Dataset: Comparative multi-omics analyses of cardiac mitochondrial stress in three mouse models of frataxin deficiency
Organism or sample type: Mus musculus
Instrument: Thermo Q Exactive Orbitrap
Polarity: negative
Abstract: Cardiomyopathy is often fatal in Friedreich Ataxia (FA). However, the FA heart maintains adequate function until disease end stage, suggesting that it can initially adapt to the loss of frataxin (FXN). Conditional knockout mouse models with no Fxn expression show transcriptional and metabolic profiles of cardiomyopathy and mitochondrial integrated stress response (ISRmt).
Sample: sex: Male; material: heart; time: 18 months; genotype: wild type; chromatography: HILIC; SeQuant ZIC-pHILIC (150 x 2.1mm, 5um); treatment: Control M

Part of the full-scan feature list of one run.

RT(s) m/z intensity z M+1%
286 177.034 2.3e4 - -
286 177.048 2.1e4 - -
286 303.037 1.6e4 - -
286 119.976 1.3e4 - -
286 212.056 1.3e4 - -
287 222.098 4.5e4 - -
287 109.008 4.4e4 - -
287 200.051 2.0e4 - -
287 126.970 1.8e4 - -
287 132.900 1.6e4 - -
287 151.021 1.6e4 - -
287 128.040 1.5e4 - -
287 138.028 1.5e4 - -
287 119.031 1.4e4 - -
287 159.041 1.4e4 - -
287 154.037 1.4e4 - -
287 202.014 1.2e4 - -
287 148.999 1.2e4 - -
288 198.054 6.7e4 - -
288 138.039 1.8e4 - -
288 112.017 1.3e4 - -
288 239.067 1.2e4 - -
288 201.077 1.2e4 - -
290 125.900 3.7e4 - -
290 234.033 1.7e4 - -
290 109.009 1.6e4 - -
291 170.833 5.7e4 - -
291 136.051 1.4e4 - -
294 192.066 1.1e5 1 12
294 205.071 1.7e4 - -
294 174.829 1.3e4 - -
294 160.025 1.3e4 - -
294 113.027 1.2e4 - -
295 204.000 1.7e4 - -
296 166.993 1.7e4 - -
298 132.982 2.5e4 - -
298 128.018 1.7e4 - -
299 131.054 1.4e4 - -
299 125.007 1.3e4 - -
300 168.836 3.9e4 - -
300 172.830 3.2e4 - -
300 177.048 2.3e4 - -
300 119.039 1.7e4 - -
300 149.977 1.7e4 - -
300 290.068 1.6e4 - -
300 112.055 1.5e4 - -
300 163.061 1.4e4 - -
300 157.014 1.4e4 - -
300 132.900 1.4e4 - -
300 189.040 1.3e4 - -
300 117.075 1.3e4 - -
300 195.077 1.2e4 - -
300 125.061 1.2e4 - -
302 291.063 6.5e4 - -
302 264.044 6.1e4 - -
302 109.000 3.5e4 - -
302 238.087 2.1e4 - -
302 301.056 1.4e4 - -
302 413.179 1.3e4 - -
302 160.999 1.3e4 - -
302 122.036 1.2e4 - -
303 266.041 2.4e4 - -
303 121.031 1.9e4 - -
303 177.092 1.6e4 - -
303 110.044 1.4e4 - -
304 149.988 7.6e4 - -
304 288.089 4.1e4 - -
304 145.062 1.9e4 - -
304 269.081 1.5e4 - -
304 107.956 1.4e4 - -
304 364.074 1.4e4 - -
304 124.015 1.3e4 - -
305 246.078 1.8e4 - -
307 219.014 2.4e4 - -
307 166.062 1.6e4 - -
308 149.989 6.3e4 - -
308 226.049 2.0e4 - -
308 199.072 1.2e4 - -
309 149.010 2.8e4 - -
309 250.093 1.6e4 - -
309 106.041 1.4e4 - -
311 149.946 2.6e4 - -
311 473.182 2.4e4 - -
311 164.046 1.3e4 - -
312 125.044 1.3e4 - -
313 110.001 3.6e4 - -
313 209.045 3.4e4 - -
313 188.002 2.1e4 - -
313 213.067 1.9e4 - -
313 168.914 1.6e4 - -
313 136.974 1.4e4 - -
313 126.936 1.3e4 - -
314 87.045 9.4e4 - -
314 137.967 2.6e4 - -
314 96.987 1.9e4 - -
314 141.011 1.7e4 - -
314 168.989 1.5e4 - -
316 290.161 2.5e4 - -
316 195.933 2.4e4 - -
316 108.997 1.7e4 - -
316 145.999 1.4e4 - -
317 158.118 4.0e4 - -
317 188.093 2.4e4 - -
317 239.140 2.1e4 - -
317 198.077 1.7e4 - -
318 163.999 2.5e4 - -
318 557.257 2.4e4 - -
318 541.172 2.4e4 - -
318 186.150 1.7e4 - -
319 190.054 5.5e4 - -
319 430.095 5.3e4 - -
319 154.025 4.0e4 - -
319 366.014 3.3e4 - -
319 204.970 2.1e4 - -
320 118.969 7.7e4 - -
320 137.987 4.0e4 - -
320 393.092 2.4e4 - -
320 166.026 2.2e4 - -
320 119.025 1.9e4 - -
320 277.144 1.8e4 - -
322 408.101 8.4e4 1 37
322 267.086 7.1e4 - -
322 81.529 5.9e4 - -
322 152.986 2.8e4 - -
322 364.067 2.6e4 - -
322 75.518 2.2e4 - -
322 288.072 2.2e4 - -
322 128.040 1.5e4 - -
323 178.051 8.3e4 - -
323 408.114 7.6e4 - -
323 114.936 7.3e4 - -
323 384.152 5.8e4 - -
323 267.108 3.0e4 - -
323 116.043 2.1e4 - -
323 209.969 2.0e4 - -
323 213.015 1.9e4 - -
323 108.020 1.5e4 - -
324 326.094 1.1e5 - -
324 392.088 9.3e4 - -
324 107.036 5.9e4 - -
324 324.048 4.8e4 - -
324 380.082 4.6e4 - -
324 302.052 3.8e4 - -
324 326.079 2.9e4 - -
324 424.078 2.9e4 - -
324 109.001 2.6e4 - -
324 490.117 2.0e4 - -
324 152.002 2.0e4 - -
324 313.091 1.7e4 - -
324 304.045 1.7e4 - -
324 301.057 1.6e4 - -
324 312.050 1.5e4 - -
325 534.189 8.5e4 - -
325 156.991 8.2e4 - -
325 134.042 7.7e4 - -
325 331.089 5.9e4 - -
325 309.096 5.4e4 - -
325 134.040 4.1e4 - -
325 329.118 3.6e4 - -
325 121.041 3.4e4 - -
325 326.142 2.7e4 - -
325 370.074 2.5e4 - -
325 112.988 2.4e4 - -
327 125.900 4.3e4 - -
327 110.001 3.6e4 - -
327 305.023 2.8e4 - -
327 194.013 2.6e4 - -
327 325.951 2.6e4 - -
327 490.103 2.2e4 - -
327 144.045 1.9e4 - -
327 80.975 1.8e4 - -
327 160.061 1.8e4 - -
327 232.046 1.7e4 - -
328 100.961 4.8e4 - -
328 154.026 4.5e4 - -
328 133.992 3.2e4 - -
328 198.975 2.8e4 - -
328 263.012 1.9e4 - -
328 300.010 1.7e4 - -
328 97.041 1.6e4 - -
329 223.020 8.8e4 - -
329 134.006 2.3e4 - -
329 172.021 2.3e4 - -
329 191.046 2.0e4 - -
329 193.062 1.4e4 - -
329 125.007 1.3e4 - -
330 143.991 1.1e5 - -
330 219.977 6.1e4 - -
330 274.962 4.3e4 - -
330 194.955 3.9e4 - -
330 204.000 2.3e4 - -
330 406.051 2.0e4 - -
330 173.118 1.9e4 - -
330 168.914 1.8e4 - -
330 136.054 1.8e4 - -
330 135.056 1.5e4 - -
331 143.021 3.0e4 - -
331 195.933 2.2e4 - -
331 183.066 1.6e4 - -
333 170.024 6.6e4 - -
333 218.049 5.0e4 - -
333 246.981 2.6e4 - -
333 210.044 2.5e4 - -
333 125.900 2.5e4 - -
333 153.981 1.6e4 - -
333 205.071 1.6e4 - -
333 198.041 1.6e4 - -
333 202.014 1.4e4 - -
333 149.977 1.3e4 - -
333 383.983 1.2e4 - -
334 258.984 2.2e4 - -
334 119.025 2.0e4 - -
334 276.959 1.6e4 - -
334 94.981 1.6e4 - -
335 146.046 7.9e4 - -
335 286.003 1.6e4 - -
335 213.067 1.5e4 - -
335 241.035 1.2e4 - -
337 301.981 2.5e4 - -
337 182.023 2.5e4 - -
337 199.134 1.6e4 - -
337 198.077 1.3e4 - -
338 197.042 7.5e4 - -
338 310.114 1.8e4 - -
338 340.987 1.6e4 - -
338 140.071 1.5e4 - -
338 222.937 1.4e4 - -
339 149.946 2.5e4 - -
339 334.187 2.1e4 - -
339 188.071 1.8e4 - -
339 117.075 1.7e4 - -
340 109.000 3.8e4 - -
340 166.993 1.4e4 - -
340 184.938 1.2e4 - -
342 108.997 1.8e4 - -
342 338.998 1.8e4 - -
342 151.008 1.3e4 - -
342 231.087 1.2e4 - -
343 150.001 8.9e4 - -
343 109.008 4.0e4 - -
343 125.900 2.5e4 - -
343 128.040 1.7e4 - -
343 151.021 1.6e4 - -
343 108.020 1.4e4 - -
343 119.031 1.2e4 - -
343 162.982 1.2e4 - -
344 210.008 3.1e4 - -
344 112.056 2.1e4 - -
344 332.073 1.5e4 - -
344 146.908 1.4e4 - -
346 194.049 4.1e4 - -
346 186.113 2.1e4 - -
347 441.017 1.7e4 - -
347 260.981 1.2e4 - -
348 150.003 2.4e4 - -
348 109.009 1.7e4 - -
348 305.054 1.5e4 - -
348 346.055 1.4e4 - -
348 183.041 1.3e4 - -
350 176.039 6.0e4 - -
350 150.948 1.9e4 - -
350 463.012 1.6e4 - -
350 183.006 1.4e4 - -
350 118.030 1.4e4 - -
350 146.028 1.4e4 - -
350 152.012 1.3e4 - -
351 356.965 2.6e4 - -
351 178.978 2.3e4 - -
351 157.014 1.4e4 - -
352 456.995 1.6e4 - -
352 447.034 1.2e4 - -
353 114.936 9.1e4 - -
353 154.037 1.7e4 - -
356 125.900 2.4e4 - -
356 163.061 1.2e4 - -
357 190.072 1.9e4 - -
357 177.047 1.8e4 - -
357 119.038 1.6e4 - -
359 202.029 1.8e4 - -
359 126.970 1.8e4 - -
359 120.066 1.5e4 - -
359 269.212 1.3e4 - -
359 203.046 1.3e4 - -
359 172.830 1.2e4 - -
360 148.061 9.8e4 - -
360 149.988 6.0e4 - -
360 150.042 3.7e4 - -
360 106.041 1.6e4 - -
360 144.103 1.6e4 - -
360 254.015 1.3e4 - -
361 172.134 2.0e4 - -
361 276.145 1.6e4 - -
361 138.039 1.5e4 - -
361 100.012 1.4e4 - -
361 152.071 1.3e4 - -
361 128.018 1.2e4 - -
362 158.118 2.5e4 - -
362 279.053 1.6e4 - -
362 216.124 1.6e4 - -
362 199.072 1.4e4 - -
362 197.046 1.4e4 - -
362 217.035 1.2e4 - -
364 423.032 1.9e4 - -
364 303.018 1.8e4 - -
364 191.010 1.8e4 - -
364 141.067 1.6e4 - -
364 202.108 1.4e4 - -
364 80.975 1.2e4 - -
365 301.021 5.6e4 - -
365 407.068 4.9e4 - -
365 401.051 3.9e4 - -
365 407.055 2.3e4 - -
365 280.036 1.6e4 - -
365 360.998 1.5e4 - -
365 347.047 1.4e4 - -
366 200.056 6.0e4 - -
366 385.074 3.6e4 - -
366 328.040 3.5e4 - -
366 244.059 3.3e4 - -
366 429.050 2.7e4 - -
366 483.055 2.6e4 - -
366 383.024 2.2e4 - -
366 345.030 2.0e4 - -
366 264.145 1.9e4 - -
366 509.113 1.5e4 - -
368 289.068 9.8e4 - -
368 487.131 4.5e4 - -
368 378.061 3.4e4 - -
368 109.001 2.8e4 - -
368 147.066 2.1e4 - -
368 505.036 1.7e4 - -
368 138.028 1.7e4 - -
368 181.091 1.2e4 - -
369 180.034 2.8e4 - -
369 232.046 1.9e4 - -
369 128.040 1.7e4 - -
369 198.077 1.4e4 - -
369 174.019 1.4e4 - -
369 83.014 1.3e4 - -
369 389.291 1.3e4 - -
369 293.176 1.2e4 - -
370 228.051 8.7e4 - -
370 168.066 3.4e4 - -
370 132.038 1.8e4 - -
370 205.025 1.7e4 - -
370 277.144 1.3e4 - -
370 130.060 1.2e4 - -
371 302.045 4.3e4 - -
371 299.161 3.3e4 - -
371 241.035 1.3e4 - -
373 154.026 4.2e4 - -
373 195.087 3.1e4 - -
373 199.134 2.0e4 - -
373 145.025 1.8e4 - -
373 177.023 1.7e4 - -
373 265.114 1.7e4 - -
373 125.044 1.3e4 - -
373 212.056 1.2e4 - -
374 213.124 1.3e5 1 12
374 138.056 5.7e4 - -
374 273.145 4.6e4 - -
374 138.039 1.8e4 - -
374 118.030 1.5e4 - -
374 258.984 1.2e4 - -
375 212.002 8.1e4 - -
375 109.000 3.8e4 - -
375 245.077 3.2e4 - -
375 152.071 1.2e4 - -
376 148.906 6.9e4 - -
376 263.117 5.7e4 - -
378 177.048 2.4e4 - -
378 119.039 2.0e4 - -
378 128.040 1.8e4 - -
378 162.982 1.3e4 - -
379 379.101 2.3e4 - -
379 308.073 2.1e4 - -
379 150.002 1.5e4 - -
379 126.970 1.4e4 - -
380 192.103 1.9e4 - -
380 145.062 1.9e4 - -
380 281.054 1.7e4 - -
380 107.956 1.3e4 - -
381 350.979 1.3e4 - -
381 118.059 1.3e4 - -
383 194.987 4.5e4 - -
383 302.066 4.1e4 - -
383 329.085 2.4e4 - -
383 132.900 2.0e4 - -
383 142.997 1.8e4 - -
383 141.092 1.6e4 - -
383 125.047 1.4e4 - -
384 293.052 1.0e5 - -
384 136.891 9.6e4 - -
384 171.008 6.7e4 - -
384 136.028 4.8e4 - -
384 274.993 3.0e4 - -
384 277.043 2.7e4 - -
384 173.005 1.8e4 - -
384 157.014 1.7e4 - -
384 180.879 1.6e4 - -
